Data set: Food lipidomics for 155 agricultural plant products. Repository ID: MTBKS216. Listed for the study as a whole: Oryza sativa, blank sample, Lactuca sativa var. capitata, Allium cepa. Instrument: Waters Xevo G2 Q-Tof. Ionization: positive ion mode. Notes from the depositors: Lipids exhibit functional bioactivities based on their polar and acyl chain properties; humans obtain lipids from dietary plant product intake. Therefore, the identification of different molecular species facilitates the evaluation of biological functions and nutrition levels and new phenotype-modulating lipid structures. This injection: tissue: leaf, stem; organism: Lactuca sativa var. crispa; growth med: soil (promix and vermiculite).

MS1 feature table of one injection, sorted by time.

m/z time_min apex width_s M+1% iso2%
559.540 7.22 2.2e3 5 - -
878.716 7.23 2.5e3 4 - -
594.478 7.25 4.4e3 10 39 10
580.567 7.25 2.6e3 12 - -
878.727 7.25 2.1e3 7 - -
563.538 7.26 8.1e3 16 - -
840.711 7.27 2.1e3 4 - -
980.275 7.29 9.5e4 6 98 92
1022.304 7.29 1.0e4 6 84 60
1021.304 7.29 9.3e3 7 - -
987.253 7.31 1.7e3 6 - -
866.721 7.35 1.2e4 6 53 16
892.734 7.43 2.7e5 6 63 21
933.761 7.43 1.8e4 6 - -
934.768 7.43 1.7e4 9 42 11
897.692 7.43 3.4e3 6 - -
1008.817 7.43 2.9e3 8 84 -
920.767 7.43 2.9e3 7 70 -
578.580 7.43 2.1e3 6 - -
1022.839 7.43 1.9e3 5 - -
913.677 7.43 1.7e3 6 - -
914.775 7.45 2.3e3 9 52 -
963.775 7.45 2.0e3 8 - -
929.801 7.48 2.1e3 9 - -
627.569 7.48 2.0e3 6 - -
854.719 7.49 8.5e3 7 67 19
829.702 7.52 3.4e3 5 72 -
880.732 7.52 2.7e3 6 - -
942.808 7.52 2.5e3 6 66 -
704.630 7.52 1.7e3 9 - -
842.722 7.54 6.2e3 5 59 18
714.506 7.54 2.1e3 44 - -
916.791 7.55 6.8e3 8 62 19
690.505 7.56 2.0e3 28 - -
918.749 7.56 1.8e3 6 42 -
639.625 7.57 2.2e3 7 37 -
656.646 7.57 2.0e3 6 - -
576.566 7.57 1.9e3 6 55 -
928.793 7.59 4.0e3 14 - -
537.441 7.60 5.3e4 9 34 7
553.442 7.60 5.0e3 8 36 7
536.435 7.62 5.4e4 18 - -
535.427 7.62 1.2e4 7 - -
581.433 7.62 1.0e4 7 46 13
868.733 7.65 7.6e4 7 66 19
909.762 7.65 3.5e3 11 - -
910.770 7.65 3.5e3 8 54 10
894.749 7.68 2.5e5 8 61 20
1055.293 7.68 7.7e4 8 99 61
1054.292 7.68 7.2e4 8 - -
1096.324 7.68 1.0e4 8 90 76
1095.318 7.68 8.4e3 8 - -
937.796 7.68 4.7e3 9 43 -
871.730 7.68 2.3e3 14 - -
935.774 7.72 1.1e4 7 - -
922.783 7.72 3.1e3 9 58 25
899.707 7.72 3.0e3 7 76 18
964.790 7.72 2.0e3 7 81 -
856.734 7.75 8.2e3 10 71 17
920.772 7.81 6.0e3 5 51 -
994.862 7.81 2.8e3 11 77 -
857.523 7.83 1.4e4 8 47 15
844.738 7.83 7.6e3 6 - -
807.680 7.83 2.7e3 10 - -
706.636 7.83 2.1e3 7 - -
930.816 7.83 1.8e3 10 52 -
766.649 7.85 3.1e5 7 59 19
855.520 7.85 1.2e4 7 63 -
749.623 7.85 7.9e3 7 63 -
942.812 7.85 2.9e3 7 72 -
771.612 7.85 2.6e3 7 - -
911.782 7.92 1.1e4 6 - -
912.789 7.92 1.1e4 6 44 14
875.712 7.92 2.6e3 6 76 -
870.754 7.94 1.5e5 7 63 22
1000.854 7.94 1.8e3 4 54 -
956.819 7.94 1.7e3 14 82 45
938.806 7.96 8.8e3 6 - -
901.729 7.96 2.9e3 9 47 20
896.769 7.98 1.5e5 7 65 22
937.798 7.98 8.8e3 6 - -
944.826 7.98 6.3e3 6 67 23
832.743 7.99 2.0e3 9 - -
939.783 7.99 1.8e3 4 - -
858.751 8.01 4.7e3 6 48 13
1128.315 8.04 6.3e4 7 113 -
1169.342 8.04 6.8e3 7 - -
604.601 8.06 2.7e4 6 43 10
1170.340 8.06 9.5e3 9 93 45
587.576 8.06 6.3e3 7 - -
922.782 8.08 7.7e3 5 37 29
1134.301 8.08 4.2e3 9 62 -
658.614 8.08 2.1e3 7 - -
820.737 8.08 1.9e3 8 76 -
682.648 8.14 4.0e3 7 41 -
884.768 8.14 3.5e3 4 70 -
808.738 8.15 1.8e3 5 60 -
772.692 8.15 2.3e3 6 59 -
846.752 8.19 1.4e4 6 62 23
942.809 8.21 2.2e3 7 51 -
872.767 8.22 1.3e5 6 62 20
914.804 8.22 8.9e3 6 51 -
913.795 8.23 8.5e3 6 - -
878.728 8.23 2.0e3 7 - -
708.717 8.24 2.5e3 6 52 -
691.693 8.26 2.6e3 5 - -
834.752 8.26 2.3e3 6 59 26
898.783 8.27 3.4e4 10 62 22
940.818 8.27 3.6e3 8 41 -
939.810 8.27 2.8e3 8 - -
536.436 8.29 2.6e3 20 - -
722.679 8.31 1.0e4 6 48 14
924.802 8.35 4.1e3 8 73 48
606.618 8.37 1.9e4 5 40 9
589.589 8.37 4.8e3 5 - -
1203.335 8.41 5.4e4 7 101 77
1202.334 8.41 4.4e4 7 - -
1243.363 8.41 5.5e3 7 119 -
822.750 8.41 2.8e3 7 51 18
1244.357 8.42 6.1e3 7 108 77
994.858 8.42 4.9e3 6 81 29
848.768 8.49 2.9e4 6 62 22
890.806 8.49 2.6e3 7 - -
889.795 8.49 2.6e3 6 - -
810.749 8.49 1.9e3 7 53 -
950.816 8.52 2.8e3 8 80 28
874.785 8.55 1.5e4 5 60 21
658.650 8.55 3.9e3 6 - -
632.633 8.57 1.1e4 6 52 15
615.607 8.57 2.8e3 6 - -
686.646 8.57 2.4e3 5 47 -
831.722 8.59 5.8e3 6 59 21
848.753 8.59 5.3e3 2 - -
673.594 8.60 2.3e3 6 43 -
690.618 8.60 9.4e3 8 51 -
395.366 8.60 2.8e3 6 - -
673.589 8.60 2.6e3 6 39 -
941.829 8.64 1.9e3 9 - -
942.843 8.65 2.2e3 4 46 26
900.802 8.66 2.1e4 6 62 20
704.633 8.71 2.6e3 4 - -
714.508 8.71 1.8e3 8 - -
693.709 8.72 1.8e3 4 50 -
824.770 8.75 1.8e3 8 - -
1277.360 8.77 4.4e4 6 108 80
1276.358 8.77 3.3e4 6 - -
409.381 8.77 1.2e4 8 31 5
1317.380 8.77 4.6e3 6 115 -
750.712 8.79 5.3e3 6 53 17
1317.391 8.79 4.3e3 6 123 -
926.817 8.81 5.5e3 6 64 29
678.618 8.81 5.4e3 9 47 14
383.367 8.81 2.9e3 7 31 -
850.784 8.83 3.4e3 7 52 -
952.837 8.83 4.5e3 6 57 21
1022.893 8.83 3.6e3 5 45 31
953.834 8.84 3.1e3 6 31 -
1023.891 8.85 2.5e3 4 46 11
395.361 8.85 1.9e3 4 - -
852.785 8.86 4.6e3 4 45 21
690.616 8.86 4.5e3 6 53 -
704.635 8.86 3.2e3 6 - -
660.661 8.87 3.8e3 4 52 -
545.506 8.88 1.8e3 3 - -
852.777 8.88 3.7e3 3 - -
705.632 8.88 1.8e3 3 - -
660.668 8.88 3.0e3 4 66 30
791.746 8.89 2.8e3 4 35 -
634.649 8.90 8.6e3 5 - -
635.652 8.91 5.1e3 4 - -
675.608 8.91 3.1e3 8 42 10
876.802 8.95 7.6e3 7 56 20
714.505 8.96 1.9e3 17 - -
692.633 8.97 3.2e4 8 54 14
397.381 8.99 1.4e4 8 31 3
978.846 8.99 4.0e3 4 62 -
952.833 8.99 3.5e3 6 66 18
902.814 8.99 3.4e3 7 63 32
395.368 8.99 2.6e3 14 - -
1367.231 8.99 2.5e3 6 80 -
734.678 8.99 1.9e3 8 - -
545.507 9.01 8.8e3 6 40 12
790.742 9.01 4.9e3 7 - -
409.385 9.06 3.2e3 6 - -
660.665 9.10 8.2e3 5 47 -
928.833 9.10 5.6e3 5 - -
1351.375 9.14 2.7e4 6 116 85
1392.400 9.14 3.3e3 6 133 105
929.833 9.14 2.9e3 6 35 -
1391.403 9.14 2.3e3 6 - -
1350.374 9.15 2.0e4 6 - -
828.779 9.16 3.8e3 5 58 -
978.864 9.18 3.6e3 6 77 -
680.636 9.19 2.8e3 5 36 -
848.747 9.21 3.8e3 7 - -
1034.870 9.21 2.3e3 4 58 -
383.367 9.22 1.9e3 8 28 -
992.841 9.24 1.8e4 10 80 28
1033.867 9.24 2.3e3 6 - -
692.632 9.25 2.9e3 7 58 -
